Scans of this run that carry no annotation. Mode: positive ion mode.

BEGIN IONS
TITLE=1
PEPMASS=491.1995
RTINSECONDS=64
160.042 100
491.202 25
176.070 19
289.139 17
162.075 16
114.036 15
217.063 14
307.150 13
271.128 12
163.107 7
END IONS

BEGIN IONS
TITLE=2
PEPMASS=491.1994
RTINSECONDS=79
160.042 100
491.201 26
176.070 20
162.075 18
289.139 18
114.036 15
217.063 14
307.149 11
271.128 9
144.064 8
END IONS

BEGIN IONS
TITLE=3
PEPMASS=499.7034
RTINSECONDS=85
160.042 100
162.075 93
410.175 86
163.107 53
115.038 31
217.065 18
289.140 12
335.106 11
193.098 10
97.027 5
END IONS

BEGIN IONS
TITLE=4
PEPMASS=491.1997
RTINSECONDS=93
160.042 100
491.201 21
176.070 17
162.075 16
289.139 15
114.036 14
217.063 14
307.148 9
271.128 9
220.042 7
END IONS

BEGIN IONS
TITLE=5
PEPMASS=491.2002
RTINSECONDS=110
160.042 100
491.202 25
176.070 18
162.075 17
289.138 16
114.036 16
217.064 14
307.149 14
271.128 10
144.064 7
END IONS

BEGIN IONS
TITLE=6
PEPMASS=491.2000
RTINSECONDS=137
160.042 100
491.200 26
176.069 18
162.075 15
289.138 15
114.036 15
217.062 13
271.128 11
144.064 8
482.196 6
END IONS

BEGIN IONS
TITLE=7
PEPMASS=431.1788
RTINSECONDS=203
160.042 100
163.107 20
114.037 18
186.075 15
366.186 15
204.086 11
217.063 11
127.039 8
335.105 6
98.060 3
END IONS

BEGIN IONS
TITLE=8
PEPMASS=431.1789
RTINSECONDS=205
160.042 100
114.037 15
163.108 15
366.187 14
186.076 14
204.086 11
217.063 10
127.038 9
335.104 7
431.180 6
END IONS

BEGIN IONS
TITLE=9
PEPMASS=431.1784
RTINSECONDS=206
160.042 100
114.036 28
163.107 21
186.075 17
366.187 14
217.063 13
144.065 11
204.086 10
335.107 6
97.028 5
END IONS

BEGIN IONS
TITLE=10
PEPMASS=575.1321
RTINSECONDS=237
353.116 100
160.042 100
174.058 69
416.094 59
309.126 44
217.064 39
241.031 37
575.128 35
128.052 20
177.102 11
END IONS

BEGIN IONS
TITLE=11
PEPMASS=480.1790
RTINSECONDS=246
160.042 100
188.091 23
114.036 15
217.063 14
335.106 8
84.080 6
147.111 5
END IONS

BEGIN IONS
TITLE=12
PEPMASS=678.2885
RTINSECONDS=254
147.091 100
678.290 74
359.100 21
309.127 2
END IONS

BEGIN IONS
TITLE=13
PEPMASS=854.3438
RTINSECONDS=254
678.290 100
147.091 68
359.100 64
353.116 26
309.125 7
635.771 4
END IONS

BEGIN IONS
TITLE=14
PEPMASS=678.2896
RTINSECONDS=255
147.091 100
678.290 71
359.099 22
456.724 5
END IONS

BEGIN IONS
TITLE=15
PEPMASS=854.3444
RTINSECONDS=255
678.290 100
359.100 74
147.091 70
353.116 27
309.127 6
635.774 3
456.723 2
END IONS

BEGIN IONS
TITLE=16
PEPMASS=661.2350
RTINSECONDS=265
309.126 100
174.057 38
353.116 15
128.052 10
263.120 7
160.041 7
177.102 7
136.075 4
END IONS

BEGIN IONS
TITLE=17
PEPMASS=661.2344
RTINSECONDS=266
309.126 100
174.058 37
353.117 15
128.052 9
160.042 8
263.121 7
177.102 6
136.075 3
END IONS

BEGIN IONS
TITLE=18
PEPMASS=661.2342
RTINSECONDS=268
309.126 100
174.058 37
353.116 13
128.052 9
160.042 8
263.121 7
177.101 7
136.075 4
END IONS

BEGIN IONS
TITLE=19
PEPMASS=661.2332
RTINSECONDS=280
309.126 100
174.057 38
353.116 16
128.052 9
160.042 8
263.121 7
177.101 6
311.125 4
136.075 4
END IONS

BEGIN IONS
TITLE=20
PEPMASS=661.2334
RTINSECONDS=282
309.126 100
174.057 41
353.115 16
128.052 10
160.042 8
263.120 7
177.101 7
311.123 5
136.074 4
END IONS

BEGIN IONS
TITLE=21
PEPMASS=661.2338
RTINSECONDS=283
309.126 100
174.057 38
353.116 16
128.052 8
160.042 7
177.101 7
263.121 7
311.125 4
136.075 4
END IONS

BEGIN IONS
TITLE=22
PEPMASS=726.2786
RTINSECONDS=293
353.116 100
174.058 57
375.097 49
253.130 49
309.126 43
331.108 21
116.069 15
217.063 9
70.064 2
END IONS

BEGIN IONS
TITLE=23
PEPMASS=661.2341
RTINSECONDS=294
309.126 100
174.058 34
310.129 16
353.116 14
128.052 7
160.042 7
177.102 6
263.121 6
311.125 4
136.075 3
END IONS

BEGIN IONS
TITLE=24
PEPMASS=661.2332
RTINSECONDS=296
309.126 100
174.057 34
353.116 16
310.129 16
128.052 9
160.042 8
263.120 7
177.101 6
136.075 4
END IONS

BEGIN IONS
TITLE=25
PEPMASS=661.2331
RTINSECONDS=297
309.126 100
174.057 38
310.129 16
353.116 14
128.052 11
263.120 8
160.042 8
177.101 7
311.124 4
136.075 4
END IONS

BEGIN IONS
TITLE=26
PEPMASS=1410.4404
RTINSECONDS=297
353.116 100
354.119 19
705.225 18
309.126 7
160.042 5
1057.336 3
END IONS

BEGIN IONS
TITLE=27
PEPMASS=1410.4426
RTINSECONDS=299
353.116 100
354.120 18
705.226 18
309.127 7
160.042 5
1057.338 3
END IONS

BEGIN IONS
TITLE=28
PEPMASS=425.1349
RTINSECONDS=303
160.042 100
114.037 25
425.138 23
335.107 19
217.063 19
202.032 8
176.070 7
70.065 5
END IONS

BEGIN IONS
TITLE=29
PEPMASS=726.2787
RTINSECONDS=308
353.116 100
160.042 49
174.058 44
309.126 40
116.070 18
253.131 10
374.170 10
217.064 10
177.101 7
331.110 4
END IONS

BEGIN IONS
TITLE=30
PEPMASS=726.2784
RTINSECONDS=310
353.116 100
160.042 50
174.057 49
309.126 43
116.070 23
128.052 11
374.170 10
253.130 9
217.063 8
177.101 8
END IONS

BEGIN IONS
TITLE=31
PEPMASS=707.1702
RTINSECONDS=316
353.116 100
160.042 66
174.057 48
309.126 46
128.052 12
177.101 10
217.063 9
263.120 8
357.087 7
136.075 6
END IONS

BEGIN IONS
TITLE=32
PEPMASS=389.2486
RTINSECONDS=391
389.250 100
311.136 18
387.236 5
END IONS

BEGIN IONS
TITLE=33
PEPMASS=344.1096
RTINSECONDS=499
91.054 100
160.042 59
114.037 26
174.057 22
217.064 19
309.125 9
70.065 5
END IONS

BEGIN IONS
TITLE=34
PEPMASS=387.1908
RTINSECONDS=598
175.015 100
331.130 50
387.193 42
83.049 10
227.047 6
119.048 5
101.059 4
END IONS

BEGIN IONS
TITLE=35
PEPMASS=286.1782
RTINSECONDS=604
286.179 100
159.067 20
184.075 14
172.075 12
132.044 5
END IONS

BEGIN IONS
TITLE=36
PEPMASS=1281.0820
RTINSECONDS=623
1222.341 100
415.210 14
441.161 10
1278.665 9
119.085 5
END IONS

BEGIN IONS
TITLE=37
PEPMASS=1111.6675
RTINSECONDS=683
1111.670 100
184.072 98
104.106 85
544.339 75
568.339 70
526.328 5
550.329 5
507.247 4
566.320 3
END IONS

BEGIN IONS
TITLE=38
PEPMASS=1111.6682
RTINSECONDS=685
184.072 100
1111.670 99
104.106 90
544.339 64
568.338 61
526.329 5
1109.653 5
507.251 4
550.330 4
END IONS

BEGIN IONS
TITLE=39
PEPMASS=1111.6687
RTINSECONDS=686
184.073 100
104.106 92
1111.670 90
544.340 50
568.340 40
507.248 5
END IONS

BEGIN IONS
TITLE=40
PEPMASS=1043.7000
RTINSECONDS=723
522.356 100
1043.704 70
184.073 65
104.106 49
504.346 7
258.109 2
END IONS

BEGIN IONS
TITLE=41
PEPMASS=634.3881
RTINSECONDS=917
282.278 100
217.063 62
335.106 49
634.388 48
160.042 18
70.065 4
END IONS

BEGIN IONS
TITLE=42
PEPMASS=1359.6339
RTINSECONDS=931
691.314 100
1359.639 35
692.317 33
END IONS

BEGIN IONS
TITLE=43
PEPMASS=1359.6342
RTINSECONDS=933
691.313 100
1359.638 40
END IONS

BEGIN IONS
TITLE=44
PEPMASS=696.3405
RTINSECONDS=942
637.306 100
581.243 45
393.086 30
525.181 22
337.023 22
659.287 11
147.116 7
469.118 5
239.046 4
END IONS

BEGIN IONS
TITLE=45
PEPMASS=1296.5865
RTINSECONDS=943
659.290 100
660.293 48
637.307 12
1296.590 11
659.790 4
977.941 3
END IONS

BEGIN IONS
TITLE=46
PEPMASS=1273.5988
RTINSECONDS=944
637.306 100
1273.605 35
638.310 33
581.243 13
END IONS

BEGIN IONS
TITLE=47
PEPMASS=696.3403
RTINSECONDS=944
637.305 100
581.243 45
393.086 31
525.181 25
337.024 23
659.288 9
147.116 6
239.047 4
END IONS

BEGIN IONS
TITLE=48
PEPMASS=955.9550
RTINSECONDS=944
637.306 100
581.244 29
525.181 3
END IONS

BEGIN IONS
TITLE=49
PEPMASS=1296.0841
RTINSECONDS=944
659.288 100
660.292 34
977.938 17
637.308 7
1293.597 6
975.456 3
END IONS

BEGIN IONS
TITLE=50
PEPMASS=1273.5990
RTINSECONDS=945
637.305 100
638.309 39
1273.602 29
581.242 17
END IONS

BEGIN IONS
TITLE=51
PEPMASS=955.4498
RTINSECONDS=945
637.304 100
581.242 29
END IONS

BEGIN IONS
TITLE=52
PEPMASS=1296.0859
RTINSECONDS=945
659.287 100
660.290 32
977.937 18
637.304 7
1293.602 5
975.458 2
END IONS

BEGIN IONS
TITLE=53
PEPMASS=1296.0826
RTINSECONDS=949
659.287 100
660.290 35
977.437 18
661.293 7
637.305 4
1293.608 2
END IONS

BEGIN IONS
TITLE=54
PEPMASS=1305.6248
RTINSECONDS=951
669.332 100
1305.630 39
613.269 31
659.287 21
369.182 10
691.313 9
985.926 5
977.938 4
993.948 4
313.119 2
END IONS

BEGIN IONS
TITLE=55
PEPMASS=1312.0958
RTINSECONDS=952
659.288 100
1312.101 72
691.315 70
660.290 32
977.939 15
1295.585 13
993.952 12
637.308 6
675.260 2
END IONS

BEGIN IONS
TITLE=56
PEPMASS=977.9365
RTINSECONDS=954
659.288 100
977.939 90
660.291 35
637.307 8
339.289 2
END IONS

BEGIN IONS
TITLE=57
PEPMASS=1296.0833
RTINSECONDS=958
659.286 100
660.290 35
977.936 20
637.305 2
END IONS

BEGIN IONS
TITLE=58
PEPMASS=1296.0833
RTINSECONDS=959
659.285 100
660.289 32
977.935 23
END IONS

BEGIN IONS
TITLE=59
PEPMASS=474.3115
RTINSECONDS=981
306.125 100
250.062 93
474.313 64
362.188 64
418.250 45
147.117 5
END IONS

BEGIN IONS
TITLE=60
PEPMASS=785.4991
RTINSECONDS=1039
785.502 100
184.073 72
315.104 39
493.387 23
146.981 11
333.115 5
86.096 5
END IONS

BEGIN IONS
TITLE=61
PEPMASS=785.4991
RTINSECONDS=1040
785.500 100
184.072 85
315.104 43
493.385 21
146.981 11
639.444 6
86.096 5
END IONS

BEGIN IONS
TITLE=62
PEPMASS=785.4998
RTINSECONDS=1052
184.072 100
785.500 59
315.104 25
493.385 10
86.096 3
END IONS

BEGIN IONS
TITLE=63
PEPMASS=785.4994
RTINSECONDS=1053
184.072 100
785.499 55
315.104 23
493.384 12
86.096 3
END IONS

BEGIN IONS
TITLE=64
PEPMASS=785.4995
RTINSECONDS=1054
184.072 100
785.500 40
315.104 20
493.386 10
86.096 3
559.308 3
333.114 3
END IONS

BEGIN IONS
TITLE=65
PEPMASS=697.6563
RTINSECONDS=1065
360.322 100
184.072 81
86.096 3
END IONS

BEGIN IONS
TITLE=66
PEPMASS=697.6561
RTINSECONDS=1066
184.072 100
360.323 43
86.096 4
END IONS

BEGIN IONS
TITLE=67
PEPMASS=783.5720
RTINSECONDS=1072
393.297 100
184.072 76
413.266 43
86.096 3
END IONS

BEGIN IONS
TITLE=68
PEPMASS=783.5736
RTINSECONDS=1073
393.298 100
184.073 94
413.266 44
86.097 3
END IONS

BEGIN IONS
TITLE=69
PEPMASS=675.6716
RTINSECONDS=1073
184.073 100
338.341 44
86.096 5
124.999 3
END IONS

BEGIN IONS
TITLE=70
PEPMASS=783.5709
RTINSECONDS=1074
184.073 100
393.298 82
413.267 39
86.096 3
END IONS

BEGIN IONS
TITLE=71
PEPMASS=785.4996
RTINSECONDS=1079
184.073 100
785.504 18
393.298 15
413.266 7
493.386 4
86.096 3
END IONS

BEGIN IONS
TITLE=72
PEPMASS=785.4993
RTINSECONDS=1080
184.072 100
785.502 21
393.297 13
413.265 7
493.387 5
END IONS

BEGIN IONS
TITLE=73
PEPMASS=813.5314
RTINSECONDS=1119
184.072 100
813.534 48
315.105 26
521.418 10
146.981 5
86.096 4
667.478 3
END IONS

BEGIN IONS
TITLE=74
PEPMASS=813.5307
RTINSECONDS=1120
184.072 100
813.534 44
315.105 23
521.417 10
146.981 4
86.096 4
667.475 3
END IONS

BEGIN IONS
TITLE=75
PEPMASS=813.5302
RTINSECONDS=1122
184.072 100
813.532 57
315.104 21
521.418 9
146.981 6
86.096 4
667.472 3
END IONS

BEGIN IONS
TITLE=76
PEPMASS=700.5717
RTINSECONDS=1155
184.073 100
264.268 82
682.561 18
86.096 4
END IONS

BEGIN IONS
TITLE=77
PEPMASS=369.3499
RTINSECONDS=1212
369.352 100
147.116 64
161.132 45
109.101 44
95.085 42
81.070 32
135.116 29
105.070 23
119.085 22
175.148 16
END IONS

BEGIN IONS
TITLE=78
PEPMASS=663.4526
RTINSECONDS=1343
663.455 100
495.267 91
439.204 61
607.391 20
383.142 17
551.328 13
327.076 3
END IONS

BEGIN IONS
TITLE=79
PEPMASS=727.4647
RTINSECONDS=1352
685.436 100
725.556 17
184.073 16
END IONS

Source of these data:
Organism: Mus musculus
Acquired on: impact II
Preparation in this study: Extracts of adherent cells and conditioned media analysed by LC-MS/MS on a Bruker impact II qTOF.
Study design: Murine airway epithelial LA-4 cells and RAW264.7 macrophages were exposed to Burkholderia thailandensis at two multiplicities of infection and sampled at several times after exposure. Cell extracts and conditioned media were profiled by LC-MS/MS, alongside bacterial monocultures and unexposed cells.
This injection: treatment: exposed to B. thailandensis; material: conditioned medium; strain: LA-4; time: 24 h post exposure
Dataset: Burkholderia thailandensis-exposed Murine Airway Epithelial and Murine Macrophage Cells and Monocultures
